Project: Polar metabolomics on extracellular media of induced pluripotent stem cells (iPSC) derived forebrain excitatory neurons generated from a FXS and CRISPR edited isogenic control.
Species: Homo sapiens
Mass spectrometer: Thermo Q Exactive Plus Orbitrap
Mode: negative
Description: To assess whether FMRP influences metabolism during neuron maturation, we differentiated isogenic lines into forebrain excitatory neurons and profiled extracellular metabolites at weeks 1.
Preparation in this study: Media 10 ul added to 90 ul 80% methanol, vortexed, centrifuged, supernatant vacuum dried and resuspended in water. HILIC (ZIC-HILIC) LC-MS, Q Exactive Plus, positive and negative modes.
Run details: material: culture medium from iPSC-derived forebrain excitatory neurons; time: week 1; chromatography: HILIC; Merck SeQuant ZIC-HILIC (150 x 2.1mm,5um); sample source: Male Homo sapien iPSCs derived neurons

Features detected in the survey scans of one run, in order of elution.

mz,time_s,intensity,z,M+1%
154.054,488,1.1e5,-,-
89.013,488,1.1e5,-,-
146.054,488,1.1e5,-,-
135.030,488,9.7e4,-,-
135.970,488,7.2e4,-,-
244.083,488,6.2e4,-,-
180.077,488,6.1e4,-,-
190.062,488,5.4e4,-,-
241.120,488,5.1e4,-,-
122.071,488,4.5e4,-,-
170.072,488,4.3e4,-,-
170.081,488,3.9e4,-,-
215.056,488,3.9e4,-,-
399.046,488,3.5e4,-,-
108.032,488,3.5e4,-,-
270.111,488,3.4e4,-,-
131.043,488,3.4e4,-,-
257.240,488,2.9e4,-,-
158.126,488,2.9e4,-,-
238.095,488,2.8e4,-,-
283.030,489,9.5e4,-,-
90.026,489,5.2e4,-,-
139.006,489,5.1e4,-,-
365.150,489,3.3e4,-,-
242.052,490,1.7e5,-,-
119.034,490,1.2e5,-,-
154.067,490,1.1e5,-,-
307.103,490,9.2e4,-,-
172.957,490,7.7e4,-,-
132.029,490,4.6e4,-,-
154.123,490,4.4e4,-,-
387.033,490,3.2e4,-,-
160.081,492,2.4e5,-,-
187.072,492,6.7e4,-,-
228.990,492,6.7e4,-,-
92.046,492,6.6e4,-,-
359.120,492,4.4e4,-,-
77.968,492,4.1e4,-,-
353.096,492,3.5e4,-,-
248.065,492,3.4e4,-,-
141.016,492,3.1e4,-,-
78.966,492,3.1e4,-,-
258.047,492,3.3e4,-,-
155.058,493,2.2e5,-,-
143.034,493,1.8e5,-,-
239.140,493,1.5e5,1,15
76.003,493,8.8e4,-,-
107.037,493,8.8e4,-,-
215.093,493,7.2e4,-,-
316.115,493,6.9e4,-,-
417.188,493,6.0e4,1,16
115.014,493,5.8e4,-,-
94.040,493,5.8e4,-,-
366.049,493,5.3e4,-,-
97.028,493,4.6e4,-,-
220.083,493,4.5e4,-,-
349.162,493,4.5e4,1,16
308.118,493,4.1e4,-,-
115.050,493,3.6e4,-,-
119.043,493,3.5e4,-,-
99.044,493,3.0e4,-,-
141.066,493,3.0e4,-,-
184.097,493,2.9e4,-,-
284.127,493,2.9e4,-,-
94.003,495,1.1e5,-,-
135.030,495,9.1e4,-,-
547.169,495,9.0e4,-,-
286.102,495,6.2e4,-,-
192.051,495,4.8e4,-,-
100.003,495,4.5e4,-,-
153.030,495,4.4e4,-,-
156.065,496,1.1e5,-,-
83.012,496,7.0e4,-,-
361.008,496,4.7e4,1,11
346.056,496,4.6e4,1,9
327.130,496,3.0e4,-,-
307.115,497,2.5e5,-,-
87.007,498,2.0e5,-,-
95.013,498,6.3e4,-,-
344.095,498,5.5e4,-,-
167.107,498,5.1e4,-,-
111.008,498,4.7e4,-,-
151.039,498,4.4e4,-,-
149.035,498,3.9e4,-,-
144.044,498,3.2e4,-,-
151.075,498,3.0e4,-,-
229.988,499,9.2e4,-,-
99.007,499,6.5e4,-,-
211.097,499,5.1e4,-,-
145.117,499,4.8e4,-,-
168.077,499,3.8e4,-,-
117.054,499,3.8e4,-,-
136.039,499,3.3e4,-,-
511.121,499,2.9e4,1,26
230.039,499,1.6e5,-,-
335.095,499,7.5e4,1,12
101.071,501,8.9e4,-,-
459.170,501,7.8e4,-,-
468.170,501,5.7e4,1,22
239.064,501,5.3e4,-,-
133.013,501,4.7e4,-,-
301.059,501,4.2e4,-,-
370.087,501,3.6e4,-,-
227.064,501,3.2e4,-,-
381.085,501,2.3e5,1,16
103.002,502,2.2e5,-,-
72.992,502,1.6e5,-,-
163.024,502,1.4e5,-,-
146.058,502,1.3e5,-,-
157.013,502,1.1e5,-,-
356.051,502,9.4e4,-,-
292.059,502,7.4e4,-,-
380.088,502,6.0e4,-,-
201.019,502,5.3e4,-,-
490.165,502,4.6e4,1,20
356.150,502,4.6e4,1,12
126.002,502,4.0e4,-,-
329.078,502,3.7e4,-,-
79.956,502,3.7e4,-,-
185.041,502,3.1e4,-,-
475.148,502,4.4e4,1,27
361.087,503,9.5e4,1,11
481.165,503,8.4e4,1,27
182.046,503,7.4e4,-,-
84.044,503,7.3e4,-,-
319.027,503,4.4e4,-,-
135.038,503,3.8e4,-,-
185.154,503,3.5e4,-,-
297.009,503,3.1e4,-,-
152.071,503,3.0e4,-,-
165.074,505,7.9e4,-,-
135.030,505,7.8e4,-,-
107.036,505,6.8e4,-,-
130.929,505,4.9e4,-,-
126.018,505,4.3e4,-,-
366.055,505,3.2e4,-,-
168.014,505,3.2e4,-,-
99.055,505,3.0e4,-,-
154.123,505,2.8e4,-,-
137.046,506,4.9e4,-,-
215.068,506,4.1e4,-,-
135.049,506,3.1e4,-,-
235.073,506,3.0e4,-,-
231.100,506,2.9e4,-,-
434.140,507,3.7e4,1,15
146.045,508,2.3e5,-,-
114.018,508,1.4e5,-,-
529.159,508,1.3e5,1,21
299.097,508,1.2e5,1,9
154.056,508,5.1e4,-,-
112.050,508,3.8e4,-,-
162.055,508,3.4e4,-,-
528.162,508,3.4e4,-,-
113.034,509,2.0e5,-,-
129.038,509,1.0e5,-,-
229.084,509,7.5e4,-,-
158.054,509,4.7e4,-,-
104.024,509,4.5e4,-,-
222.098,509,4.4e4,-,-
227.104,509,4.4e4,-,-
215.057,509,4.1e4,-,-
187.098,509,3.9e4,-,-
126.030,509,3.1e4,-,-
487.215,509,3.8e4,-,-
487.149,509,3.0e4,-,-
509.161,511,1.3e5,1,20
153.029,511,4.3e4,-,-
94.037,511,4.2e4,-,-
490.186,511,3.6e4,-,-
531.143,511,2.9e4,-,-
227.992,512,2.0e5,-,-
608.205,512,1.7e5,1,23
579.208,512,4.2e4,-,-
387.115,512,1.0e5,-,-
470.152,514,1.0e5,1,16
212.067,514,5.4e4,-,-
220.084,514,4.2e4,-,-
144.019,514,4.0e4,-,-
186.067,514,3.7e4,-,-
308.127,514,3.4e4,-,-
123.901,514,3.4e4,-,-
248.079,514,2.8e4,-,-
281.116,514,2.8e4,-,-
502.199,514,3.5e4,-,-
518.161,515,6.4e4,-,-
308.098,515,5.6e4,1,12
705.208,515,5.5e4,-,-
136.039,515,3.7e4,-,-
341.126,515,4.0e4,1,25
553.214,515,3.2e4,-,-
495.145,515,3.1e4,-,-
379.056,515,2.9e4,-,-
125.023,516,1.3e5,-,-
147.030,516,8.5e4,-,-
193.072,516,7.0e4,-,-
218.104,516,6.5e4,-,-
190.062,516,5.1e4,-,-
182.056,516,4.3e4,-,-
215.068,516,4.0e4,-,-
168.077,516,3.9e4,-,-
